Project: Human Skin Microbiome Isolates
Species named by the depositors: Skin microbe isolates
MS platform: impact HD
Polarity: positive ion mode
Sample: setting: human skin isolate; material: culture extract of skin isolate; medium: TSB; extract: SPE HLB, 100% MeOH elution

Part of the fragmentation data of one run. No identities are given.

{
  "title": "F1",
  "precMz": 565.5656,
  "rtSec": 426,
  "x": [310.299, 282.266, 311.302, 299.293, 283.269, 309.314, 327.327, 281.282, 300.298],
  "int": [1.000, 0.903, 0.224, 0.205, 0.182, 0.163, 0.154, 0.151, 0.047]
}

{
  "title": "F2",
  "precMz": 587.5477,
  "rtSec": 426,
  "x": [587.547, 558.015, 586.044, 585.432, 475.993, 393.964, 310.298, 437.216, 559.017],
  "int": [1.000, 0.224, 0.087, 0.053, 0.027, 0.017, 0.017, 0.016, 0.014]
}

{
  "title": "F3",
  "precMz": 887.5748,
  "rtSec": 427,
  "x": [887.577, 645.346, 646.349, 299.244, 300.247, 145.021],
  "int": [1.000, 0.065, 0.024, 0.013, 0.013, 0.012]
}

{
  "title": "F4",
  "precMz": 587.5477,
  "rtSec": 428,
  "x": [587.547, 558.014, 475.989, 585.438, 475.183, 95.055, 585.376, 310.296, 413.966, 393.961],
  "int": [1.000, 0.219, 0.040, 0.038, 0.020, 0.017, 0.015, 0.015, 0.015, 0.012]
}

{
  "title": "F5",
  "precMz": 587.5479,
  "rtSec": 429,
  "x": [587.546, 558.016, 586.047, 475.987, 475.183, 559.021, 455.985, 413.965, 532.246, 393.962, 419.118, 184.867, 395.963, 269.988],
  "int": [1.000, 0.178, 0.050, 0.026, 0.021, 0.018, 0.017, 0.015, 0.015, 0.014, 0.014, 0.013, 0.013, 0.011]
}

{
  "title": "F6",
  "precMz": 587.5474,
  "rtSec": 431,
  "x": [587.547, 558.012, 586.044, 475.183, 531.242, 455.984, 419.114, 476.185, 475.982, 532.248, 291.182, 559.022, 86.066, 585.486],
  "int": [1.000, 0.125, 0.049, 0.043, 0.042, 0.024, 0.022, 0.022, 0.016, 0.014, 0.013, 0.012, 0.010, 0.010]
}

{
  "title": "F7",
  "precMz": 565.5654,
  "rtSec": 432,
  "x": [310.299, 282.266, 311.302, 283.270, 299.292, 327.326, 309.314, 281.281, 328.330, 300.296],
  "int": [1.000, 0.931, 0.238, 0.219, 0.178, 0.155, 0.141, 0.132, 0.048, 0.046]
}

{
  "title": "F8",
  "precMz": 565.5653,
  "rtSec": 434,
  "x": [310.299, 282.266, 283.268, 311.303, 299.293, 281.282, 327.325, 309.315, 328.329, 300.296],
  "int": [1.000, 0.983, 0.231, 0.222, 0.185, 0.164, 0.162, 0.148, 0.042, 0.040]
}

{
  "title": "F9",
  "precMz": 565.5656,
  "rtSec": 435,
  "x": [310.299, 282.265, 311.302, 283.270, 299.294, 309.314, 281.282, 327.326, 328.330, 300.297],
  "int": [1.000, 0.957, 0.219, 0.202, 0.165, 0.146, 0.143, 0.133, 0.050, 0.049]
}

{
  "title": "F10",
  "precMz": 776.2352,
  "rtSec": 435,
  "x": [355.061, 299.050, 359.019, 356.061, 223.046, 371.092, 284.996, 357.059, 429.082, 300.051, 225.026, 360.019, 281.038, 361.017],
  "int": [1.000, 0.552, 0.448, 0.394, 0.325, 0.270, 0.265, 0.232, 0.174, 0.170, 0.148, 0.141, 0.131, 0.113]
}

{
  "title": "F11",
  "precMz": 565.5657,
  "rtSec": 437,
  "x": [282.265, 310.299, 311.302, 283.269, 299.294, 327.326, 281.281, 309.314, 328.330],
  "int": [1.000, 0.971, 0.262, 0.207, 0.168, 0.162, 0.157, 0.156, 0.049]
}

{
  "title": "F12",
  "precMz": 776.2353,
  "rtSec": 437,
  "x": [355.060, 299.050, 359.019, 356.061, 223.046, 371.092, 284.996, 357.059, 429.083, 300.050, 225.025, 281.038, 360.020, 341.009],
  "int": [1.000, 0.573, 0.509, 0.388, 0.331, 0.295, 0.265, 0.219, 0.188, 0.156, 0.154, 0.145, 0.144, 0.122]
}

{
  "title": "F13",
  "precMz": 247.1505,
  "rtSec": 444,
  "x": [124.059, 148.061, 107.030, 154.049, 125.062, 165.091, 120.052, 83.028],
  "int": [1.000, 0.222, 0.111, 0.095, 0.064, 0.064, 0.048, 0.042]
}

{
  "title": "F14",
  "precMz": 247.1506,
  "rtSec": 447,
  "x": [124.059, 148.061, 107.029, 165.090, 154.048, 125.062, 120.053, 98.028],
  "int": [1.000, 0.176, 0.103, 0.077, 0.065, 0.060, 0.042, 0.041]
}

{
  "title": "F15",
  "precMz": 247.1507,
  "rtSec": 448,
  "x": [124.059, 148.061, 120.053, 154.049, 107.029, 165.089, 125.063],
  "int": [1.000, 0.201, 0.110, 0.068, 0.068, 0.053, 0.052]
}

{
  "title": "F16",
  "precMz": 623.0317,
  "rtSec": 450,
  "x": [540.004, 623.032, 477.985, 558.016, 393.963, 475.989, 455.983, 331.944, 415.966, 413.971, 541.006, 351.950, 289.931, 457.978],
  "int": [1.000, 0.809, 0.399, 0.330, 0.247, 0.247, 0.207, 0.155, 0.147, 0.147, 0.104, 0.092, 0.073, 0.068]
}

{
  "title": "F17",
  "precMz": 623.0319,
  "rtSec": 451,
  "x": [540.004, 623.032, 477.985, 558.015, 475.989, 393.963, 455.982, 413.971, 415.966, 331.943, 351.951, 541.005, 289.931, 457.979],
  "int": [1.000, 0.776, 0.373, 0.346, 0.249, 0.233, 0.220, 0.160, 0.146, 0.134, 0.087, 0.085, 0.069, 0.063]
}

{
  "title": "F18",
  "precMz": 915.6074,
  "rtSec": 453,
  "x": [915.609, 645.342, 673.385, 194.983, 646.343, 300.250, 328.281, 855.218],
  "int": [1.000, 0.052, 0.038, 0.029, 0.027, 0.021, 0.020, 0.020]
}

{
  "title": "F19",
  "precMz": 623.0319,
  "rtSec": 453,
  "x": [540.004, 623.032, 477.985, 558.015, 475.990, 393.964, 455.982, 413.970, 415.967, 331.944, 351.950, 541.008, 457.979, 289.929],
  "int": [1.000, 0.747, 0.377, 0.307, 0.249, 0.226, 0.207, 0.144, 0.126, 0.113, 0.087, 0.074, 0.064, 0.061]
}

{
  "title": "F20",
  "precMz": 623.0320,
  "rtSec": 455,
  "x": [540.004, 623.032, 477.985, 558.015, 393.963, 475.990, 455.982, 413.971, 331.944, 415.966, 541.006, 351.951, 457.978, 289.930],
  "int": [1.000, 0.776, 0.384, 0.333, 0.241, 0.216, 0.210, 0.145, 0.131, 0.130, 0.092, 0.080, 0.067, 0.062]
}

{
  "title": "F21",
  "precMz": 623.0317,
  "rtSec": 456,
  "x": [540.004, 623.032, 477.985, 558.016, 393.964, 475.989, 455.982, 415.966, 413.969, 331.943, 351.951, 541.006, 289.930, 457.979],
  "int": [1.000, 0.766, 0.434, 0.326, 0.258, 0.238, 0.190, 0.169, 0.160, 0.134, 0.086, 0.085, 0.085, 0.067]
}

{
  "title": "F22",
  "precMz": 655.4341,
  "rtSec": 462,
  "x": [655.435, 460.291, 461.293, 445.263, 283.251, 446.269, 255.122, 311.288, 462.296, 443.283, 417.232, 653.266, 122.069, 418.247],
  "int": [1.000, 0.866, 0.379, 0.357, 0.147, 0.094, 0.078, 0.077, 0.077, 0.075, 0.067, 0.064, 0.060, 0.052]
}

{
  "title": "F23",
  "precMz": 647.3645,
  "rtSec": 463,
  "x": [647.365, 515.256, 645.543, 514.249, 645.338, 345.154, 627.396],
  "int": [1.000, 0.011, 0.007, 0.007, 0.006, 0.005, 0.005]
}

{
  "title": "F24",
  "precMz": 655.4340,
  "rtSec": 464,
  "x": [460.291, 655.432, 461.294, 445.267, 417.233, 283.249, 446.274, 462.304, 360.184, 311.280],
  "int": [1.000, 0.812, 0.347, 0.260, 0.068, 0.066, 0.061, 0.045, 0.043, 0.042]
}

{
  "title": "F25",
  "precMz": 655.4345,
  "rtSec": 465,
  "x": [460.289, 655.433, 445.267, 461.294, 446.269, 462.298, 283.247, 417.232],
  "int": [1.000, 0.833, 0.344, 0.326, 0.083, 0.060, 0.049, 0.044]
}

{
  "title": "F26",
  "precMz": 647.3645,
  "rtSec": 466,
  "x": [647.364, 608.421, 514.263, 645.531, 644.523, 459.200, 645.335, 551.326, 181.065, 515.261],
  "int": [1.000, 0.017, 0.008, 0.008, 0.007, 0.007, 0.006, 0.006, 0.006, 0.006]
}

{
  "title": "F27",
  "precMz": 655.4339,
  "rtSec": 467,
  "x": [460.291, 655.434, 445.265, 461.294, 446.272, 311.284, 283.252, 462.296, 478.314, 418.236, 496.260, 443.290, 360.179],
  "int": [1.000, 0.953, 0.414, 0.314, 0.139, 0.092, 0.085, 0.053, 0.050, 0.046, 0.045, 0.045, 0.042]
}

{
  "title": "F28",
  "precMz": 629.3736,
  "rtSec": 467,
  "x": [629.373, 514.257, 458.194, 513.250, 402.130, 355.064, 570.323, 457.185, 515.261, 459.194, 359.025, 195.117, 401.123, 149.106],
  "int": [1.000, 0.549, 0.431, 0.231, 0.165, 0.160, 0.159, 0.135, 0.116, 0.106, 0.102, 0.094, 0.091, 0.079]
}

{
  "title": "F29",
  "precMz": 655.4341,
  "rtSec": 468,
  "x": [655.432, 460.291, 461.295, 445.268, 446.273, 311.286, 478.302, 283.249, 462.292, 297.267, 417.230],
  "int": [1.000, 0.889, 0.362, 0.292, 0.128, 0.098, 0.072, 0.063, 0.045, 0.043, 0.043]
}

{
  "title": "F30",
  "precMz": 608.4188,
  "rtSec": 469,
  "x": [608.419, 495.261, 439.198, 310.300, 324.276, 551.329, 471.300, 605.413, 606.407, 383.133, 496.265, 327.063, 327.325, 311.305],
  "int": [1.000, 0.140, 0.138, 0.070, 0.060, 0.044, 0.037, 0.035, 0.033, 0.033, 0.030, 0.026, 0.025, 0.025]
}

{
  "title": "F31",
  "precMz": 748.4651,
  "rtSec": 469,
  "x": [124.060, 105.040, 122.068, 513.249, 709.381, 569.319, 194.984, 514.260, 457.189, 745.484, 625.375, 570.323, 125.062, 710.384],
  "int": [1.000, 0.590, 0.482, 0.418, 0.266, 0.264, 0.248, 0.184, 0.159, 0.126, 0.125, 0.114, 0.113, 0.103]
}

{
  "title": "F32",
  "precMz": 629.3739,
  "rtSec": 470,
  "x": [629.374, 514.255, 355.061, 458.185, 474.306, 457.187, 513.254, 284.996, 570.321, 627.538, 299.048, 530.374, 359.024, 223.045],
  "int": [1.000, 0.548, 0.346, 0.245, 0.203, 0.182, 0.182, 0.162, 0.160, 0.152, 0.144, 0.135, 0.128, 0.126]
}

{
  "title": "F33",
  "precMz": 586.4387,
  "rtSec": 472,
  "x": [474.309, 418.244, 475.314, 530.372, 558.013, 362.180, 531.375, 341.296, 419.246, 586.447, 476.318, 299.244, 583.277, 306.117],
  "int": [1.000, 0.359, 0.333, 0.332, 0.201, 0.179, 0.129, 0.099, 0.096, 0.088, 0.083, 0.069, 0.053, 0.052]
}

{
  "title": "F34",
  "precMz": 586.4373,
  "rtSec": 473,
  "x": [474.309, 530.373, 418.245, 475.310, 419.249, 362.180, 531.376, 586.441, 558.012, 476.315, 282.151],
  "int": [1.000, 0.360, 0.348, 0.326, 0.170, 0.153, 0.117, 0.104, 0.103, 0.067, 0.043]
}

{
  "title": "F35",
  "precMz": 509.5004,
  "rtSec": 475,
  "x": [254.233, 282.266, 248.149, 283.268, 132.054, 136.013, 255.236, 253.248, 281.283, 299.291, 271.261, 249.152, 398.177, 226.198],
  "int": [1.000, 0.941, 0.351, 0.323, 0.232, 0.202, 0.190, 0.169, 0.151, 0.137, 0.112, 0.096, 0.061, 0.051]
}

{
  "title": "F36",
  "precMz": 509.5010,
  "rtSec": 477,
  "x": [282.265, 254.233, 248.149, 132.055, 283.269, 136.012, 255.235, 299.294, 271.259, 281.279, 253.249, 507.322, 249.152, 256.246],
  "int": [1.000, 0.964, 0.270, 0.245, 0.232, 0.175, 0.160, 0.125, 0.114, 0.108, 0.105, 0.075, 0.056, 0.055]
}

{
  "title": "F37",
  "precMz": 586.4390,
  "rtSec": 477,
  "x": [474.309, 530.372, 475.312, 418.243, 558.016, 531.381, 299.245, 419.246, 362.189, 583.270, 476.312, 306.108, 300.245, 282.150],
  "int": [1.000, 0.524, 0.517, 0.458, 0.230, 0.202, 0.179, 0.170, 0.131, 0.103, 0.093, 0.050, 0.048, 0.048]
}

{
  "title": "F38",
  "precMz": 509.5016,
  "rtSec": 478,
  "x": [282.266, 254.232, 248.149, 136.013, 132.053, 255.236, 256.247, 283.272, 271.258, 283.251, 507.325, 281.280, 253.248, 272.260],
  "int": [1.000, 0.808, 0.470, 0.295, 0.246, 0.193, 0.147, 0.147, 0.136, 0.128, 0.108, 0.100, 0.078, 0.076]
}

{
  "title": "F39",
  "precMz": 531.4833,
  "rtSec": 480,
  "x": [531.482, 363.165, 307.103, 529.348, 529.432],
  "int": [1.000, 0.060, 0.051, 0.036, 0.033]
}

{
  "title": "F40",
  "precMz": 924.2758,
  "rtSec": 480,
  "x": [355.061, 359.019, 371.093, 356.061, 429.083, 299.050, 357.059, 223.047, 430.084, 284.999, 372.092, 445.111, 225.025, 341.006],
  "int": [1.000, 0.411, 0.360, 0.357, 0.316, 0.308, 0.220, 0.209, 0.170, 0.162, 0.141, 0.124, 0.117, 0.109]
}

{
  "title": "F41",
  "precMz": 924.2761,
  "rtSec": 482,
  "x": [355.060, 371.092, 359.020, 299.049, 429.083, 356.061, 284.997, 357.060, 223.047, 372.094, 430.083, 431.081, 360.019, 300.051],
  "int": [1.000, 0.358, 0.355, 0.310, 0.299, 0.297, 0.193, 0.183, 0.122, 0.120, 0.113, 0.103, 0.102, 0.098]
}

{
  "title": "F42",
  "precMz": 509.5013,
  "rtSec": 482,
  "x": [282.267, 254.232, 255.236, 283.269, 248.148, 281.284, 299.292, 271.263, 132.053, 136.015, 256.245, 253.251, 310.303, 507.327],
  "int": [1.000, 0.919, 0.227, 0.217, 0.152, 0.144, 0.142, 0.136, 0.086, 0.068, 0.062, 0.058, 0.058, 0.049]
}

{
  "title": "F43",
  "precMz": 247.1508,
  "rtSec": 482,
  "x": [124.059, 148.063, 107.031, 165.090, 125.061, 120.053],
  "int": [1.000, 0.254, 0.145, 0.072, 0.060, 0.044]
}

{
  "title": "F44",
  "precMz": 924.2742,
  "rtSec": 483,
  "x": [355.060, 371.092, 299.049, 359.020, 356.060, 429.082, 223.046, 357.059, 372.092, 284.996, 445.113, 360.019, 341.010, 373.091],
  "int": [1.000, 0.442, 0.437, 0.425, 0.321, 0.293, 0.210, 0.207, 0.163, 0.149, 0.139, 0.135, 0.132, 0.117]
}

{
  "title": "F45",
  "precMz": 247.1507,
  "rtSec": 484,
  "x": [124.059, 148.062, 165.090, 107.031, 120.054, 83.028],
  "int": [1.000, 0.256, 0.127, 0.111, 0.067, 0.060]
}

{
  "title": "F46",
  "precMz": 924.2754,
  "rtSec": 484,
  "x": [355.061, 371.091, 359.019, 356.061, 299.049, 429.081, 223.046, 357.058, 284.996, 360.019, 372.091, 445.115, 361.019, 430.090],
  "int": [1.000, 0.431, 0.406, 0.348, 0.332, 0.324, 0.206, 0.194, 0.182, 0.145, 0.121, 0.113, 0.113, 0.111]
}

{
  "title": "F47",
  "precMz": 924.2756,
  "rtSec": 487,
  "x": [355.060, 429.083, 371.090, 359.019, 299.050, 356.061, 284.997, 357.059, 372.095, 223.045, 445.114, 300.051, 361.016, 430.089],
  "int": [1.000, 0.458, 0.407, 0.404, 0.384, 0.336, 0.278, 0.249, 0.197, 0.181, 0.153, 0.149, 0.125, 0.115]
}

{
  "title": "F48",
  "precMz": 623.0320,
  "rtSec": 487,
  "x": [540.004, 623.032, 477.985, 558.015, 393.963, 475.989, 455.982, 413.970, 415.965, 331.944, 289.929, 351.951, 541.009, 457.978],
  "int": [1.000, 0.716, 0.394, 0.333, 0.253, 0.223, 0.200, 0.161, 0.144, 0.136, 0.091, 0.089, 0.078, 0.067]
}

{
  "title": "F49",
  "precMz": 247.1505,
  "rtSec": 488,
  "x": [124.059, 148.062, 165.091, 107.031, 120.053],
  "int": [1.000, 0.232, 0.106, 0.101, 0.053]
}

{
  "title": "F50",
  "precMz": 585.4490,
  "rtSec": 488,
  "x": [585.446, 558.014, 583.271, 529.379, 530.385, 559.025, 282.273, 122.069, 123.016, 308.278],
  "int": [1.000, 0.104, 0.067, 0.059, 0.046, 0.035, 0.031, 0.031, 0.025, 0.025]
}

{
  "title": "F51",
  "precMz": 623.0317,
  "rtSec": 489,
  "x": [540.003, 623.032, 477.986, 558.015, 393.963, 475.988, 455.982, 413.971, 415.967, 331.943, 351.950, 289.931, 541.008, 457.978],
  "int": [1.000, 0.767, 0.388, 0.347, 0.263, 0.254, 0.229, 0.161, 0.144, 0.139, 0.098, 0.088, 0.086, 0.068]
}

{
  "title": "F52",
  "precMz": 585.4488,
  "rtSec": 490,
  "x": [585.449, 558.015, 529.384, 583.493, 530.393, 310.298, 583.268, 583.371, 298.264, 475.996, 283.268, 559.019],
  "int": [1.000, 0.117, 0.077, 0.040, 0.037, 0.032, 0.030, 0.025, 0.023, 0.023, 0.023, 0.023]
}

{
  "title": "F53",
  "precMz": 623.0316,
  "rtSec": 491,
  "x": [540.003, 623.031, 477.984, 558.015, 475.989, 393.963, 455.982, 413.970, 415.967, 331.944, 351.950, 289.929, 541.008, 290.915],
  "int": [1.000, 0.773, 0.337, 0.324, 0.223, 0.211, 0.185, 0.160, 0.146, 0.123, 0.087, 0.080, 0.080, 0.063]
}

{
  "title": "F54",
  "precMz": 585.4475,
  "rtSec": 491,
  "x": [585.449, 558.014, 583.272, 308.286, 519.254, 529.383, 582.609, 283.247, 583.513],
  "int": [1.000, 0.224, 0.119, 0.097, 0.063, 0.061, 0.061, 0.057, 0.055]
}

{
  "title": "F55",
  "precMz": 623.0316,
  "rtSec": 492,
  "x": [540.005, 623.032, 477.984, 558.015, 475.988, 393.964, 455.984, 413.970, 415.965, 331.944, 541.006, 351.950, 289.931, 457.977],
  "int": [1.000, 0.794, 0.400, 0.321, 0.255, 0.245, 0.195, 0.150, 0.149, 0.140, 0.091, 0.090, 0.075, 0.063]
}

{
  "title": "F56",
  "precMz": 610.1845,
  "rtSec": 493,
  "x": [355.061, 299.049, 284.996, 356.060, 239.078, 149.019, 266.987, 221.066, 357.058, 301.046, 418.989, 73.012, 167.031, 281.038],
  "int": [1.000, 0.587, 0.562, 0.514, 0.458, 0.251, 0.197, 0.193, 0.176, 0.164, 0.162, 0.138, 0.118, 0.110]
}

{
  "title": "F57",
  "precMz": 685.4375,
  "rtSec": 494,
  "x": [685.438, 683.421],
  "int": [1.000, 0.013]
}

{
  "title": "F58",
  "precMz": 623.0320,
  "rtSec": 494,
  "x": [540.003, 623.031, 477.985, 558.015, 475.989, 393.962, 455.982, 415.966, 413.972, 331.943, 351.951, 541.005, 289.932, 457.979],
  "int": [1.000, 0.741, 0.392, 0.333, 0.256, 0.252, 0.205, 0.131, 0.126, 0.126, 0.092, 0.077, 0.064, 0.062]
}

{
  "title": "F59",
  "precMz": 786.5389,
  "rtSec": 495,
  "x": [124.059, 607.391, 551.326, 122.068, 105.039, 495.263, 663.453, 608.394, 664.454, 552.330, 496.266, 439.197, 125.061, 609.397],
  "int": [1.000, 0.852, 0.773, 0.711, 0.702, 0.681, 0.620, 0.398, 0.362, 0.274, 0.219, 0.160, 0.107, 0.106]
}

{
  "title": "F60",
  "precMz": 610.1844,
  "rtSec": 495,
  "x": [355.059, 239.079, 299.050, 284.997, 356.061, 357.060, 286.005, 167.035, 418.985, 266.984, 149.019, 301.044, 400.977, 73.011],
  "int": [1.000, 0.718, 0.700, 0.465, 0.395, 0.346, 0.238, 0.228, 0.183, 0.181, 0.162, 0.162, 0.158, 0.148]
}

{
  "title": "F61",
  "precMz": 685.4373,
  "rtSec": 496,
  "x": [685.438],
  "int": [1.000]
}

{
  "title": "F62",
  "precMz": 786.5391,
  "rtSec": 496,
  "x": [124.059, 607.390, 551.327, 122.068, 495.262, 105.040, 663.454, 664.458, 608.393, 552.330, 496.265, 439.197, 553.334, 125.062],
  "int": [1.000, 0.751, 0.719, 0.561, 0.504, 0.500, 0.471, 0.307, 0.301, 0.215, 0.145, 0.088, 0.071, 0.069]
}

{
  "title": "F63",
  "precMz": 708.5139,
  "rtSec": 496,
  "x": [551.327, 495.263, 607.390, 663.454, 608.396, 552.331, 496.266, 664.457, 439.197, 609.396, 440.203, 553.335, 665.459, 497.271],
  "int": [1.000, 0.994, 0.755, 0.492, 0.417, 0.386, 0.307, 0.295, 0.166, 0.088, 0.087, 0.081, 0.071, 0.071]
}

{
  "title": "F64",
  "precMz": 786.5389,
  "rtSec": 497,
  "x": [124.060, 607.390, 551.327, 495.263, 663.454, 122.069, 105.040, 608.393, 664.457, 552.330, 496.266, 439.197, 125.063, 553.333],
  "int": [1.000, 0.608, 0.577, 0.433, 0.395, 0.371, 0.312, 0.256, 0.237, 0.230, 0.149, 0.086, 0.061, 0.050]
}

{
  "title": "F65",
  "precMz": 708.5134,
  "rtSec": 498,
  "x": [607.391, 551.327, 495.262, 663.456, 608.395, 552.331, 496.264, 664.457, 439.201, 609.402, 440.201, 497.274, 665.460, 553.337],
  "int": [1.000, 0.991, 0.891, 0.621, 0.427, 0.398, 0.371, 0.301, 0.199, 0.095, 0.086, 0.082, 0.078, 0.061]
}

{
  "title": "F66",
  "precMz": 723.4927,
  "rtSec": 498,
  "x": [685.437, 686.441, 495.263, 551.327, 607.391, 687.444, 663.454, 552.331],
  "int": [1.000, 0.350, 0.148, 0.140, 0.102, 0.061, 0.057, 0.045]
}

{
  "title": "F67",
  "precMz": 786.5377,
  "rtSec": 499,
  "x": [124.059, 551.326, 607.391, 495.263, 663.455, 122.069, 105.040, 608.397, 552.332, 664.458, 496.267, 125.062, 439.196, 665.458],
  "int": [1.000, 0.602, 0.599, 0.462, 0.356, 0.295, 0.262, 0.236, 0.236, 0.217, 0.175, 0.101, 0.078, 0.051]
}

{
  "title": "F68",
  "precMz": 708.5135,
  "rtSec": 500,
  "x": [551.326, 495.262, 607.390, 663.455, 552.331, 608.392, 496.266, 664.458, 439.198, 609.398, 553.334, 497.268, 665.463],
  "int": [1.000, 0.857, 0.731, 0.554, 0.395, 0.315, 0.255, 0.248, 0.155, 0.078, 0.062, 0.051, 0.048]
}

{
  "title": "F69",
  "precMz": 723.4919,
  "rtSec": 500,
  "x": [685.437, 686.440, 551.327, 495.263, 607.391, 663.454, 687.443, 552.330, 608.393, 496.266],
  "int": [1.000, 0.348, 0.150, 0.143, 0.119, 0.062, 0.052, 0.046, 0.041, 0.041]
}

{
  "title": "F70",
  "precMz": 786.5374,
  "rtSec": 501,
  "x": [124.059, 551.327, 607.391, 495.262, 663.454, 122.068, 105.039, 608.395, 552.329, 664.457, 496.265, 439.196, 125.062, 553.331],
  "int": [1.000, 0.599, 0.511, 0.462, 0.425, 0.298, 0.287, 0.236, 0.233, 0.190, 0.168, 0.089, 0.067, 0.058]
}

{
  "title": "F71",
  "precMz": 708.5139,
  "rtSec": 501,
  "x": [495.263, 551.327, 607.390, 663.454, 608.395, 552.330, 496.266, 664.458, 439.197, 553.332, 440.199, 609.400, 647.421, 665.466],
  "int": [1.000, 0.939, 0.760, 0.543, 0.416, 0.375, 0.344, 0.271, 0.149, 0.086, 0.071, 0.069, 0.059, 0.049]
}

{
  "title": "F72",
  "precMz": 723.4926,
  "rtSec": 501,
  "x": [685.437, 686.441, 551.326, 495.263, 607.390, 663.452, 687.443, 552.328, 608.394, 496.267],
  "int": [1.000, 0.347, 0.169, 0.158, 0.129, 0.060, 0.060, 0.053, 0.049, 0.043]
}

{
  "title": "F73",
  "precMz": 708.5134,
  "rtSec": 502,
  "x": [551.326, 607.391, 495.263, 663.455, 552.330, 608.393, 664.454, 496.266, 439.199, 553.329, 497.270, 647.424, 609.393, 665.464],
  "int": [1.000, 0.943, 0.923, 0.541, 0.420, 0.337, 0.277, 0.261, 0.163, 0.083, 0.081, 0.073, 0.071, 0.071]
}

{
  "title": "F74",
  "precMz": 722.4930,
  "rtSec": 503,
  "x": [685.437, 686.441, 495.262, 551.328, 607.391, 663.453, 608.393, 552.328, 496.267, 664.456, 439.199],
  "int": [1.000, 0.341, 0.217, 0.213, 0.176, 0.108, 0.078, 0.074, 0.063, 0.052, 0.045]
}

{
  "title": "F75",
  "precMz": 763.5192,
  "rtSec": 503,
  "x": [101.040, 551.326, 495.265, 102.098, 607.390, 663.451, 608.394, 496.270, 664.456, 552.331, 440.202, 648.285, 103.099, 497.259],
  "int": [1.000, 0.448, 0.429, 0.412, 0.277, 0.274, 0.134, 0.103, 0.079, 0.073, 0.072, 0.065, 0.062, 0.055]
}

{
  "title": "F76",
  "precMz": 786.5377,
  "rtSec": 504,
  "x": [124.059, 551.326, 495.262, 607.391, 663.454, 608.394, 552.329, 105.039, 664.458, 122.068, 496.266, 125.061, 439.197, 609.399],
  "int": [1.000, 0.471, 0.445, 0.395, 0.301, 0.207, 0.184, 0.164, 0.155, 0.148, 0.147, 0.082, 0.071, 0.044]
}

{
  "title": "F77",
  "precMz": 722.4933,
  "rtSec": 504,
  "x": [685.437, 686.440, 495.262, 551.327, 607.390, 663.454, 552.330, 608.393, 496.265, 664.457, 439.198],
  "int": [1.000, 0.336, 0.273, 0.269, 0.204, 0.116, 0.098, 0.095, 0.084, 0.063, 0.059]
}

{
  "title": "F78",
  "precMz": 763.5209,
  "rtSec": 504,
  "x": [101.040, 102.097, 551.327, 495.265, 607.390, 663.451, 608.393, 496.266, 664.458, 552.329, 102.043, 439.186, 664.326, 497.273],
  "int": [1.000, 0.694, 0.555, 0.487, 0.431, 0.328, 0.232, 0.172, 0.171, 0.156, 0.126, 0.095, 0.092, 0.073]
}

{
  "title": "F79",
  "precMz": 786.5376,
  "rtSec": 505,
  "x": [124.059, 551.327, 495.262, 607.390, 663.454, 552.330, 608.395, 664.458, 496.266, 122.068, 105.040, 125.062, 439.198, 609.395],
  "int": [1.000, 0.469, 0.449, 0.436, 0.290, 0.207, 0.203, 0.158, 0.141, 0.130, 0.121, 0.083, 0.078, 0.047]
}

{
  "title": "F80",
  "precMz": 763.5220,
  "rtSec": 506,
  "x": [101.041, 102.098, 495.259, 551.326, 663.455, 607.385, 496.271, 608.395, 664.463, 552.325, 664.321, 103.100, 439.198, 666.331],
  "int": [1.000, 0.835, 0.626, 0.593, 0.502, 0.484, 0.215, 0.179, 0.140, 0.134, 0.117, 0.101, 0.081, 0.077]
}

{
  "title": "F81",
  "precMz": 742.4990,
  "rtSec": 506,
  "x": [685.436, 80.015, 607.391, 551.327, 83.027, 663.450, 495.262, 552.326, 686.434, 608.395, 496.264, 664.462, 194.983, 440.200],
  "int": [1.000, 0.896, 0.577, 0.567, 0.438, 0.361, 0.356, 0.331, 0.301, 0.223, 0.155, 0.127, 0.070, 0.058]
}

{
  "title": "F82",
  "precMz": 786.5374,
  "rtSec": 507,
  "x": [124.059, 551.326, 495.264, 607.391, 663.456, 552.330, 608.394, 122.068, 105.040, 496.266, 664.458, 439.197, 125.062],
  "int": [1.000, 0.461, 0.403, 0.385, 0.264, 0.206, 0.201, 0.193, 0.179, 0.150, 0.131, 0.077, 0.065]
}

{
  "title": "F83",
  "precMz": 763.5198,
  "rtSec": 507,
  "x": [101.040, 607.392, 495.262, 102.097, 551.326, 663.457, 552.327, 608.406, 439.194, 664.459, 496.273, 664.312, 553.331],
  "int": [1.000, 0.314, 0.289, 0.284, 0.242, 0.166, 0.157, 0.137, 0.104, 0.096, 0.088, 0.068, 0.044]
}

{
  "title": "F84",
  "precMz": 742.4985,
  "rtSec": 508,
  "x": [685.437, 551.328, 80.015, 686.443, 495.263, 83.027, 607.388, 608.396, 663.456, 496.268, 664.458, 687.444, 552.333, 439.198],
  "int": [1.000, 0.448, 0.448, 0.439, 0.422, 0.312, 0.291, 0.200, 0.193, 0.121, 0.099, 0.095, 0.091, 0.085]
}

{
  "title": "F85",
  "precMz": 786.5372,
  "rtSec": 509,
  "x": [124.059, 551.326, 495.262, 607.392, 663.454, 105.039, 122.068, 608.395, 552.332, 664.457, 496.266, 125.062, 439.196],
  "int": [1.000, 0.487, 0.468, 0.441, 0.342, 0.237, 0.237, 0.195, 0.175, 0.168, 0.138, 0.084, 0.081]
}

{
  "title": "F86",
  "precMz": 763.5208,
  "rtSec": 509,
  "x": [101.040, 102.097, 495.258, 551.322, 607.392, 663.454, 552.329, 608.394, 102.042, 103.102, 496.266, 664.469, 665.329, 363.164],
  "int": [1.000, 0.402, 0.251, 0.246, 0.219, 0.181, 0.099, 0.092, 0.071, 0.062, 0.059, 0.045, 0.044, 0.041]
}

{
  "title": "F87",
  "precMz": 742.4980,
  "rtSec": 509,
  "x": [685.434, 551.329, 495.266, 80.015, 607.388, 686.438, 83.026, 663.453, 552.328, 608.399, 664.452, 496.265, 687.458, 740.084],
  "int": [1.000, 0.716, 0.570, 0.562, 0.509, 0.476, 0.419, 0.379, 0.238, 0.163, 0.112, 0.111, 0.098, 0.067]
}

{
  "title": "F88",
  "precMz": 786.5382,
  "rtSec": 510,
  "x": [124.059, 551.326, 607.391, 495.263, 663.453, 122.068, 552.331, 105.040, 608.394, 664.459, 496.267, 125.062, 439.197, 609.400],
  "int": [1.000, 0.516, 0.482, 0.434, 0.313, 0.216, 0.202, 0.191, 0.187, 0.159, 0.143, 0.089, 0.077, 0.047]
}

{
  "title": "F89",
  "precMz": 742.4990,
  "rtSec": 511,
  "x": [685.437, 80.015, 551.328, 495.263, 686.440, 83.028, 607.392, 663.453, 552.331, 664.457, 439.199, 687.447, 608.396, 496.263],
  "int": [1.000, 0.459, 0.397, 0.385, 0.383, 0.336, 0.234, 0.216, 0.182, 0.110, 0.106, 0.093, 0.092, 0.074]
}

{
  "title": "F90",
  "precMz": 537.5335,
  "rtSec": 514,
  "x": [282.266, 283.270, 299.293, 281.281, 300.298],
  "int": [1.000, 0.257, 0.129, 0.125, 0.040]
}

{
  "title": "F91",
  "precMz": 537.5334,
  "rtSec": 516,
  "x": [282.266, 283.269, 299.294, 281.282],
  "int": [1.000, 0.202, 0.147, 0.139]
}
